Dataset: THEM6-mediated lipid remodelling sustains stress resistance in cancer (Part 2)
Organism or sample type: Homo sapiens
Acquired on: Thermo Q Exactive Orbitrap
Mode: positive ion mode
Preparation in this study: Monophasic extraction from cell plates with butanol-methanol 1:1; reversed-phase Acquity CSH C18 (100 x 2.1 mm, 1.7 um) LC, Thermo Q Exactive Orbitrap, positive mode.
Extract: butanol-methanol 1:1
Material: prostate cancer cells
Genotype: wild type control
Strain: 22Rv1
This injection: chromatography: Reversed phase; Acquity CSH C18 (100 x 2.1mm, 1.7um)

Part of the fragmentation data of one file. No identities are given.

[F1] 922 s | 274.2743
major, >25%	274.274
minor, <25%	202.056

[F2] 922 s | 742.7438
major, >25%	510.766, 528.780, 546.789
minor, <25%	59.049, 74.917, 117.897, 223.916, 408.821, 410.499, 426.829, 697.987, 701.325, 714.701, 733.134

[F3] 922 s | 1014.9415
major, >25%	112.113, 187.214, 199.892, 375.102, 431.482, 524.802, 623.020, 890.016, 991.165

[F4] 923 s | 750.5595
major, >25%	88.112

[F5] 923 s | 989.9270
major, >25%	325.040, 350.088, 375.020, 472.182, 631.635, 655.220, 689.643

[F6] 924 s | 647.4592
major, >25%	647.460
minor, <25%	71.908, 81.722, 91.757, 94.497, 426.646, 441.291

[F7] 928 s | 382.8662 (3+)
major, >25%	164.930, 266.878, 284.889
minor, <25%	142.948, 244.897, 262.907, 346.844, 364.856

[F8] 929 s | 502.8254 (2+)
major, >25%	284.889, 386.837, 404.848
minor, <25%	88.112, 164.930, 266.878, 306.871, 368.826

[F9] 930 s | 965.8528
major, >25%	965.844
minor, <25%	92.926, 194.093, 208.018, 251.133, 376.213, 475.485, 479.473, 491.711

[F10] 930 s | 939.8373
major, >25%	939.828
minor, <25%	85.058, 251.311, 514.734, 617.675, 708.689

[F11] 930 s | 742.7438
major, >25%	510.768, 528.777, 546.788
minor, <25%	75.014, 196.984, 197.980, 408.824, 426.831, 485.858

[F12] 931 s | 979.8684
major, >25%	979.871
minor, <25%	88.113, 139.943, 155.971, 185.137, 427.414, 511.219, 612.397

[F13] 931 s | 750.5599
major, >25%	88.112

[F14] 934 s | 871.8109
major, >25%	871.809
minor, <25%	297.325, 315.211, 491.186

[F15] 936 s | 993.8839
major, >25%	993.882
minor, <25%	119.091, 181.068, 484.663, 599.500, 711.625, 820.310

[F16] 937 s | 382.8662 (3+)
major, >25%	164.930, 266.878, 284.889
minor, <25%	142.948, 244.897, 262.907, 346.844, 364.854

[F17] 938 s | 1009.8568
major, >25%	89.921, 97.880, 125.995, 229.802, 240.771, 306.724

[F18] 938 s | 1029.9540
major, >25%	179.203, 239.802, 366.330, 800.028

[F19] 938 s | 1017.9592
major, >25%	102.934, 219.885, 253.977, 717.664, 718.669, 742.046, 986.644

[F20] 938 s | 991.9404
major, >25%	372.853, 579.525, 659.344, 690.644, 690.855, 691.644, 692.657, 794.010, 901.559

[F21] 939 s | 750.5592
major, >25%	88.112

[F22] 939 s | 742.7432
major, >25%	510.767, 528.779, 546.789
minor, <25%	59.050, 142.948, 148.040, 174.847, 226.061, 426.826, 448.813, 621.876

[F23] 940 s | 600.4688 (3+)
major, >25%	386.836, 404.848, 415.254
minor, <25%	133.086, 164.930, 177.112, 284.890, 368.830, 382.865, 600.466, 803.668, 1270.097

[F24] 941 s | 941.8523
major, >25%	941.846
minor, <25%	89.118, 107.900, 159.157, 599.414, 685.605

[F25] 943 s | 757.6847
major, >25%	757.688
minor, <25%	59.050, 131.930, 175.842, 320.379, 377.816, 415.968

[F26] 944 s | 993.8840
major, >25%	993.876
minor, <25%	170.861, 176.099, 234.859, 731.540

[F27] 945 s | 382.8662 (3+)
major, >25%	164.930, 266.878, 284.889
minor, <25%	142.948, 244.896, 262.907, 346.845, 364.856

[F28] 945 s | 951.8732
major, >25%	951.873
minor, <25%	69.943, 231.201, 279.158, 311.226, 323.270, 664.639, 678.641, 855.238

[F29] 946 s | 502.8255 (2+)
major, >25%	284.889, 386.837, 404.848
minor, <25%	88.112, 164.930, 266.878, 288.860, 306.870, 368.826, 382.867

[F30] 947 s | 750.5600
major, >25%	88.112

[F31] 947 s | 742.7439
major, >25%	510.766, 528.779, 546.792
minor, <25%	75.100, 127.890, 314.935, 346.727, 397.446, 408.199, 408.821, 426.828, 448.806, 463.123, 492.751

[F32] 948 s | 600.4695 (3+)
major, >25%	133.086, 386.836, 404.848, 415.255
minor, <25%	177.112, 221.139, 284.889, 549.568, 600.467, 1256.963, 1285.998, 1657.062

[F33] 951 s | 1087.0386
major, >25%	88.112
minor, <25%	82.487, 91.367, 103.670, 118.460, 605.798

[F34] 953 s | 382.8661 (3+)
major, >25%	164.930, 266.878, 284.889
minor, <25%	142.948, 244.896, 262.907, 346.844, 364.855

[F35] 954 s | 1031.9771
major, >25%	101.097, 154.061, 264.027, 308.114, 432.086, 444.911

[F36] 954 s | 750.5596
major, >25%	88.112
minor, <25%	91.367

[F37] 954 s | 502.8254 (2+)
major, >25%	164.930, 284.889, 368.827, 386.837, 404.848
minor, <25%	88.112, 266.878, 306.871, 382.865

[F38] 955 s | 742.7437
major, >25%	510.769, 528.778, 546.788
minor, <25%	52.001, 133.959, 155.170, 155.993, 176.794, 301.689, 310.977, 416.401, 426.830

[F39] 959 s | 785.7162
major, >25%	458.462, 475.389, 723.706, 742.598, 785.713
minor, <25%	99.020, 310.307, 417.371, 554.419

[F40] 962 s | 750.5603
major, >25%	88.112

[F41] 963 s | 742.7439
major, >25%	510.767, 528.780, 546.790
minor, <25%	87.914, 168.034, 387.247, 426.831, 514.365, 592.280

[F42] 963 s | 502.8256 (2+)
major, >25%	164.930, 284.889, 368.827, 386.837, 404.848
minor, <25%	88.112, 91.375, 266.878, 306.871, 382.866

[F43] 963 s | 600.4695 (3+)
major, >25%	133.086, 386.837, 404.848, 415.255
minor, <25%	177.112, 221.138, 284.889, 368.827, 382.865, 600.467, 671.877, 1080.168, 1391.398, 1573.586

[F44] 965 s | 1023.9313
major, >25%	1023.928
minor, <25%	117.876, 151.199, 307.727, 313.304, 856.011, 868.634

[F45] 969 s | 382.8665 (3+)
major, >25%	164.930, 266.878, 284.889
minor, <25%	142.948, 244.896, 262.907, 346.844, 364.855, 382.866

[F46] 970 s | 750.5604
major, >25%	88.112
minor, <25%	428.754

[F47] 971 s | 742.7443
major, >25%	510.766, 528.778, 546.787
minor, <25%	103.901, 216.255, 412.505, 426.830

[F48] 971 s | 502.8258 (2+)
major, >25%	164.930, 284.889, 368.827, 386.837, 404.848
minor, <25%	88.112, 266.878, 306.871

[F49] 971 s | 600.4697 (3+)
major, >25%	133.086, 386.837, 404.848, 415.254
minor, <25%	177.112, 221.138, 284.889, 302.521, 404.896, 415.569, 520.857, 540.664, 600.468, 681.524

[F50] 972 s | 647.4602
major, >25%	647.460
minor, <25%	58.090, 59.049, 132.160, 133.821, 146.867, 257.917, 347.179, 441.292, 467.379

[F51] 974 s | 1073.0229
major, >25%	577.521, 773.742, 799.753
minor, <25%	173.807, 191.964, 461.656, 463.749, 528.697

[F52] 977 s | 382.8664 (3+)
major, >25%	164.930, 266.878, 284.889
minor, <25%	142.948, 244.896, 262.907, 346.843, 364.856

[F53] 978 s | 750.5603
major, >25%	88.112

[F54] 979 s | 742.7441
major, >25%	510.768, 528.778, 546.790
minor, <25%	59.050, 233.184, 408.818, 426.829

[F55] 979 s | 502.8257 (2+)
major, >25%	164.930, 284.889, 368.826, 386.837, 404.848
minor, <25%	88.112, 266.878, 306.870

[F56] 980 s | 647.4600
major, >25%	647.459
minor, <25%	61.402, 80.345, 83.765, 91.375, 96.166, 99.680, 100.593, 102.699, 114.496, 173.676, 198.140, 441.292, 465.650

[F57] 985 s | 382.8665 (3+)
major, >25%	164.930, 266.878, 284.889
minor, <25%	142.948, 244.896, 262.907, 346.846, 364.856

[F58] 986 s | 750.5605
major, >25%	88.112

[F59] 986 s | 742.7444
major, >25%	510.764, 528.779, 546.792
minor, <25%	94.893, 264.904, 426.825, 480.978, 553.924

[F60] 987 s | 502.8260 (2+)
major, >25%	284.889, 386.837, 404.848
minor, <25%	88.112, 91.367, 164.930, 266.878, 306.872, 368.826

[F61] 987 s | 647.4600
major, >25%	647.460
minor, <25%	59.050, 117.011, 167.209, 263.889, 441.289, 463.734

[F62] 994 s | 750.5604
major, >25%	88.112
minor, <25%	59.049

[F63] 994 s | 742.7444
major, >25%	510.768, 528.778, 546.789
minor, <25%	59.049, 110.025, 194.137, 220.863, 408.818, 426.829, 443.972, 627.948

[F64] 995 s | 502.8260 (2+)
major, >25%	284.889, 386.837, 404.848
minor, <25%	88.112, 164.930, 266.878, 306.870, 368.826

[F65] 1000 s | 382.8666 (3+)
major, >25%	164.930, 266.878, 284.889
minor, <25%	142.948, 244.896, 262.907, 346.845, 364.855

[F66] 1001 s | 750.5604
major, >25%	88.112

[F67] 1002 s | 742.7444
major, >25%	510.771, 528.779, 546.788
minor, <25%	60.996, 108.880, 110.992, 136.946, 211.145, 235.224, 436.042, 525.391

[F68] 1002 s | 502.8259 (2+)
major, >25%	284.889, 386.837, 404.848
minor, <25%	88.112, 164.930, 266.879, 306.871, 368.826

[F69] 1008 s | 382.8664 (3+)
major, >25%	164.930, 266.878, 284.889
minor, <25%	142.948, 244.897, 262.907, 346.845, 364.855

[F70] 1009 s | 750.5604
major, >25%	88.112

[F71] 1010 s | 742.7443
major, >25%	510.767, 528.778, 546.793
minor, <25%	75.033, 96.081, 105.884, 408.817, 426.832, 427.952, 429.340, 508.732, 525.440, 563.380, 628.083

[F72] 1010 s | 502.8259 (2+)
major, >25%	284.889, 386.837, 404.848
minor, <25%	88.112, 91.374, 164.930, 266.879, 306.871, 368.828

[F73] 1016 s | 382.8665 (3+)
major, >25%	164.930, 266.878, 284.889
minor, <25%	142.948, 244.896, 262.907, 346.846, 364.856

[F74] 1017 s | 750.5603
major, >25%	88.112

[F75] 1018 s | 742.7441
major, >25%	510.768, 528.778, 546.790
minor, <25%	59.050, 176.874, 307.817, 426.826, 443.872, 448.810, 492.759

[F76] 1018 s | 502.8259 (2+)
major, >25%	284.889, 386.837, 404.848
minor, <25%	88.112, 91.374, 164.930, 266.878, 306.870, 368.827

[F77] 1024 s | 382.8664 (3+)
major, >25%	164.930, 266.878, 284.889
minor, <25%	142.948, 244.897, 262.907, 346.843, 364.854

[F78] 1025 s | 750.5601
major, >25%	88.112

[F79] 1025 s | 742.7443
major, >25%	510.769, 528.779, 546.787
minor, <25%	55.012, 87.044, 106.969, 115.058, 426.831, 644.751

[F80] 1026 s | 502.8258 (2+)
major, >25%	284.889, 368.827, 386.837, 404.848
minor, <25%	88.112, 164.930, 266.878, 306.871

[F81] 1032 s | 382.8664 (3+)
major, >25%	164.930, 266.878, 284.889
minor, <25%	142.948, 244.897, 262.907, 346.844, 364.857

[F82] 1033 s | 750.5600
major, >25%	88.112

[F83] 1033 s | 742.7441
major, >25%	510.766, 528.777, 546.789
minor, <25%	62.075, 65.947, 168.826, 217.794, 376.392, 426.832, 551.035, 552.237

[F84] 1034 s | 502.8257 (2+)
major, >25%	284.889, 386.837, 404.848
minor, <25%	88.112, 164.930, 266.879, 306.871, 368.826

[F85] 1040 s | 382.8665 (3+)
major, >25%	164.930, 266.878, 284.889
minor, <25%	142.948, 244.896, 262.907, 346.846, 364.856, 382.865

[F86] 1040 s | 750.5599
major, >25%	88.112

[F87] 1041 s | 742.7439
major, >25%	510.768, 528.778, 546.790
minor, <25%	60.043, 84.926, 103.075, 147.188, 208.821, 297.942, 420.070, 426.833, 492.758, 554.099, 698.708

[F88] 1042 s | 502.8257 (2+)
major, >25%	164.930, 284.889, 386.837, 404.847
minor, <25%	88.112, 266.878, 306.871, 368.826

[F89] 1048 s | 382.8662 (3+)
major, >25%	164.930, 266.878, 284.889
minor, <25%	142.948, 244.896, 262.907, 346.845, 364.855, 382.866

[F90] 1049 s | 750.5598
major, >25%	88.112
minor, <25%	383.270

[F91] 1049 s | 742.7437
major, >25%	510.766, 528.777, 546.789
minor, <25%	59.049, 176.023, 211.121, 342.367, 350.066, 390.277
